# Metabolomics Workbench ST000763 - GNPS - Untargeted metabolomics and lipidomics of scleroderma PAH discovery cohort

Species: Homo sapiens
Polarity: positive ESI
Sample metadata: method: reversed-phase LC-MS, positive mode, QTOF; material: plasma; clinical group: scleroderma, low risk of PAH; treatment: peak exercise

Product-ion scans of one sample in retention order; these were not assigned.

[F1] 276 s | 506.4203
(88.1133, 64)
(377.0884, 5)
(377.1118, 6)
(433.1562, 11)
(489.2117, 16)
(489.3232, 5)
(506.4208, 100)

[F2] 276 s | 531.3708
(59.0629, 68)
(59.0692, 14)
(119.0899, 100)

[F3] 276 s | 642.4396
(119.0859, 7)
(385.2942, 10)
(487.3440, 6)
(505.3496, 14)
(512.1921, 8)
(513.1930, 13)
(569.2579, 12)
(624.3091, 5)
(625.3210, 100)
(625.4064, 36)
(642.4323, 22)

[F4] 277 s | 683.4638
(500.4431, 4)
(510.1906, 9)
(511.1931, 14)
(566.2515, 6)
(567.2515, 15)
(622.3135, 18)
(623.3167, 100)
(624.4351, 7)

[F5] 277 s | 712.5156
(88.1130, 43)
(89.1193, 23)
(90.1187, 13)
(184.0747, 15)
(565.2468, 36)
(621.3116, 100)
(643.2899, 33)
(644.2930, 15)
(644.3217, 6)
(694.3671, 90)
(695.5015, 9)
(712.5240, 41)

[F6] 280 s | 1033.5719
(413.2645, 47)
(643.2861, 100)
(1033.5685, 97)

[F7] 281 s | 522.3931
(184.0735, 2)
(350.3748, 25)
(368.3878, 13)
(448.3603, 5)
(479.3223, 1)
(479.3593, 3)
(504.3827, 16)
(520.7491, 1)
(522.3898, 100)

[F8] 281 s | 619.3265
(337.1543, 81)
(509.1799, 100)
(559.1757, 70)

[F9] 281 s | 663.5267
(184.0732, 29)
(185.0764, 11)
(186.0776, 4)
(509.1868, 4)
(565.2379, 4)
(621.3042, 14)
(622.3210, 3)
(645.4945, 2)
(645.5222, 2)
(663.5322, 100)

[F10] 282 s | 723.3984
(102.1288, 86)
(103.1316, 18)
(510.1879, 6)
(566.2462, 4)
(621.3105, 18)
(622.3132, 100)

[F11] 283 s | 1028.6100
(509.1843, 6)
(565.2458, 9)
(621.3107, 100)
(638.3362, 37)
(1028.6132, 14)

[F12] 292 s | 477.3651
(59.0630, 22)
(223.0518, 2)
(250.1736, 1)
(271.2047, 2)
(279.1163, 2)
(293.1609, 1)
(305.0315, 2)
(335.1775, 3)
(361.0977, 3)
(394.2213, 1)
(394.2754, 1)
(417.1557, 10)
(445.3717, 3)
(460.3340, 1)
(477.3690, 100)

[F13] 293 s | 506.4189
(88.1132, 77)
(418.3799, 6)
(446.3793, 8)
(506.4173, 100)

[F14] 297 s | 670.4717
(105.0683, 3)
(119.0861, 7)
(129.0521, 1)
(239.2324, 1)
(373.3542, 7)
(385.3007, 12)
(519.3456, 3)
(519.3724, 6)
(519.4052, 2)
(533.4902, 3)
(610.3669, 2)
(625.4068, 10)
(625.4299, 2)
(653.4517, 4)
(653.4781, 22)
(670.4686, 100)

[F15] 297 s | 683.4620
(59.0631, 5)
(293.2071, 2)
(293.2989, 1)
(413.2706, 2)
(511.1866, 4)
(542.4469, 2)
(545.2726, 3)
(566.2657, 8)
(610.2519, 1)
(610.2885, 3)
(622.3041, 5)
(623.3091, 17)
(623.4289, 9)
(623.4631, 3)
(624.4528, 5)
(683.4642, 100)

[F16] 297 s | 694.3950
(74.0992, 6)
(579.5325, 82)
(694.3986, 100)

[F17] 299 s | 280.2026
(84.0821, 9)
(88.1109, 16)
(98.9767, 40)
(99.9808, 20)
(109.0438, 10)
(113.0603, 9)
(149.0216, 35)
(150.0260, 44)
(158.9964, 23)
(159.0316, 35)
(160.0000, 8)
(160.0368, 21)
(169.0987, 7)
(196.1047, 8)
(197.0934, 8)
(197.1314, 11)
(201.0437, 8)
(202.0499, 28)
(206.0807, 7)
(210.1281, 8)
(220.0529, 8)
(220.0961, 19)
(221.1011, 7)
(221.1388, 7)
(238.1118, 14)
(238.1590, 18)
(238.1848, 12)
(280.1992, 100)

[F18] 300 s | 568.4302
(59.0610, 2)
(88.1166, 5)
(131.0906, 6)
(400.2954, 8)
(401.2844, 8)
(401.3036, 4)
(476.3675, 3)
(515.4919, 9)
(533.4777, 6)
(551.4619, 13)
(568.4273, 100)

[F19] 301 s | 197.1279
(79.0576, 19)
(113.0355, 100)
(113.0676, 28)
(113.0729, 17)
(114.0852, 17)
(141.0856, 6)
(141.0965, 13)
(155.0768, 50)
(155.0907, 17)
(155.9825, 7)

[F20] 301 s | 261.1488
(98.9712, 23)
(98.9761, 100)
(102.1303, 7)
(113.0631, 7)
(140.0038, 53)
(140.0105, 8)
(141.0371, 25)
(158.9954, 4)
(159.0324, 35)
(160.0025, 13)
(160.0373, 22)
(177.0809, 23)
(201.0606, 24)
(201.0961, 10)
(219.1284, 10)
(220.0728, 5)

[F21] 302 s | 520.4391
(88.1132, 100)
(102.1303, 8)
(133.0906, 7)
(184.0735, 9)
(221.1367, 7)
(355.0750, 4)
(377.2212, 9)
(460.3943, 14)
(503.2397, 10)
(503.2921, 8)
(503.3204, 8)
(503.3351, 5)
(520.4372, 69)

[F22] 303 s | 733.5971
(184.0736, 29)
(675.5438, 100)
(733.5948, 15)

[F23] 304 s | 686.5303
(184.0723, 42)
(514.4611, 23)
(638.4525, 39)
(675.5428, 100)
(676.5477, 8)
(686.5264, 22)

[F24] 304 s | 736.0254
(184.0726, 25)
(444.2247, 12)
(460.2808, 9)
(514.4577, 22)
(515.4526, 12)
(591.4559, 17)
(617.1769, 18)
(618.1808, 6)
(638.4423, 17)
(638.4739, 10)
(639.4507, 21)
(676.2402, 23)
(676.4777, 9)
(676.5089, 12)
(676.5638, 21)
(677.5480, 68)
(678.4796, 5)
(678.5017, 11)
(678.5348, 5)
(697.5264, 83)
(698.5010, 5)
(698.5215, 17)
(698.5488, 18)
(705.5128, 17)
(706.0107, 41)
(706.4988, 5)
(706.5157, 5)
(736.0193, 100)

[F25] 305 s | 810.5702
(184.0733, 15)
(550.5032, 4)
(750.4850, 10)
(752.5217, 100)
(792.5844, 7)

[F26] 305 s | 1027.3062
(514.4577, 10)
(622.4838, 9)
(638.4485, 10)
(639.4564, 17)
(681.5547, 43)
(682.5583, 20)
(697.5233, 100)
(697.5521, 20)
(698.5319, 44)
(699.5326, 6)
(786.2605, 7)
(898.3822, 15)
(954.4366, 16)
(1027.3060, 94)

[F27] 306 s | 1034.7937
(514.4607, 4)
(638.4481, 15)
(697.5244, 100)
(698.5306, 7)
(1034.7894, 50)

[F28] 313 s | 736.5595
(184.0732, 20)
(678.5088, 100)
(736.5598, 24)

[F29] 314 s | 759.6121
(184.0736, 25)
(701.5608, 100)
(759.6105, 18)

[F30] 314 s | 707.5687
(184.0741, 2)
(494.4954, 2)
(500.4810, 1)
(518.4954, 2)
(524.5012, 16)
(648.4937, 23)
(707.5701, 100)

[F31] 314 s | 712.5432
(184.0732, 36)
(540.4780, 24)
(664.4692, 36)
(665.4698, 5)
(701.5599, 100)
(702.5629, 8)
(712.5329, 74)

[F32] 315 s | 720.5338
(184.0742, 5)
(185.0806, 1)
(262.2590, 1)
(280.2648, 1)
(370.2639, 1)
(461.7892, 1)
(500.4812, 8)
(518.4985, 8)
(519.4908, 1)
(621.3453, 6)
(636.4050, 1)
(662.5086, 1)
(680.4344, 3)
(681.4316, 1)
(690.9974, 7)
(691.5036, 2)
(701.5847, 1)
(720.5338, 100)

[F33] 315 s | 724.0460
(540.4758, 72)
(541.4805, 58)
(664.4688, 91)
(665.4715, 100)
(724.0468, 15)

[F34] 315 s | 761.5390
(184.0715, 23)
(185.0761, 5)
(219.1747, 45)
(632.3350, 13)
(664.4690, 4)
(688.4000, 20)
(702.5636, 15)
(703.5630, 100)
(723.5432, 15)
(731.5197, 4)
(744.4570, 12)

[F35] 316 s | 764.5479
(143.1538, 21)
(144.1555, 10)
(184.0741, 32)
(185.0768, 6)
(313.2766, 5)
(413.2653, 29)
(457.2388, 7)
(540.4703, 11)
(579.5156, 4)
(579.5557, 8)
(581.4103, 8)
(581.4618, 5)
(617.1750, 17)
(642.4179, 4)
(664.4656, 15)
(665.4842, 5)
(683.2750, 4)
(691.4195, 4)
(705.5209, 15)
(706.5304, 100)
(711.4802, 5)
(711.4977, 11)
(723.5375, 35)
(724.5538, 9)
(746.5078, 6)
(747.5300, 6)

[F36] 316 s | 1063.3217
(184.0744, 12)
(541.4776, 3)
(664.4620, 15)
(665.4801, 11)
(700.4810, 3)
(701.5646, 58)
(702.5594, 41)
(723.5425, 79)
(724.5424, 39)
(725.5391, 16)
(1063.3179, 100)

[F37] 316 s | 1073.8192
(540.4794, 5)
(664.4696, 12)
(723.5429, 100)
(724.5453, 9)
(1073.8191, 74)

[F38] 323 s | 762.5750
(184.0725, 20)
(704.5230, 100)

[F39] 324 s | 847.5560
(184.0719, 11)
(205.1637, 5)
(219.1751, 15)
(334.1766, 12)
(444.2242, 7)
(552.3253, 9)
(552.3448, 30)
(556.2411, 5)
(574.2535, 10)
(606.2908, 6)
(612.3661, 7)
(630.3056, 13)
(630.3243, 6)
(664.5176, 9)
(760.5864, 6)
(770.5098, 51)
(774.4668, 5)
(774.5710, 9)
(785.4562, 6)
(787.5250, 100)
(788.4984, 4)
(788.5435, 11)
(789.5252, 4)
(789.5609, 7)
(789.6094, 5)
(830.5344, 52)

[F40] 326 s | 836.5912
(184.0726, 11)
(429.3775, 4)
(778.5365, 100)

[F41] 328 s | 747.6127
(184.0729, 79)
(575.5058, 7)
(689.5570, 100)
(729.5776, 4)

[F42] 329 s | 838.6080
(184.0727, 32)
(753.5179, 10)
(780.5538, 100)

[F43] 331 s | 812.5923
(184.0732, 13)
(754.5392, 100)
(812.5906, 27)

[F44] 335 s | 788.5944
(184.0731, 18)
(730.5385, 100)

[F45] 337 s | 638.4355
(88.1124, 10)
(453.1253, 6)
(509.1875, 22)
(565.2472, 17)
(621.3098, 100)
(638.4319, 45)

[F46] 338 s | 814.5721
(184.0733, 14)
(756.5549, 100)

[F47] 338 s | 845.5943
(184.0726, 8)
(757.5564, 18)
(758.5614, 86)
(845.5884, 100)

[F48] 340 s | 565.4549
(59.0629, 28)
(85.0291, 4)
(175.1379, 7)
(429.3672, 53)
(489.3922, 100)
(548.3241, 15)
(565.4471, 23)

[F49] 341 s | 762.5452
(184.0731, 11)
(573.4879, 3)
(579.4910, 2)
(621.4868, 32)
(703.4858, 2)
(704.5778, 18)
(762.5519, 100)

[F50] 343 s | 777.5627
(184.0724, 42)
(185.0758, 5)
(719.5339, 3)
(725.5533, 3)
(756.5521, 54)
(757.5532, 42)
(777.5621, 100)

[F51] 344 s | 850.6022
(184.0724, 16)
(792.5564, 100)
(850.5955, 77)
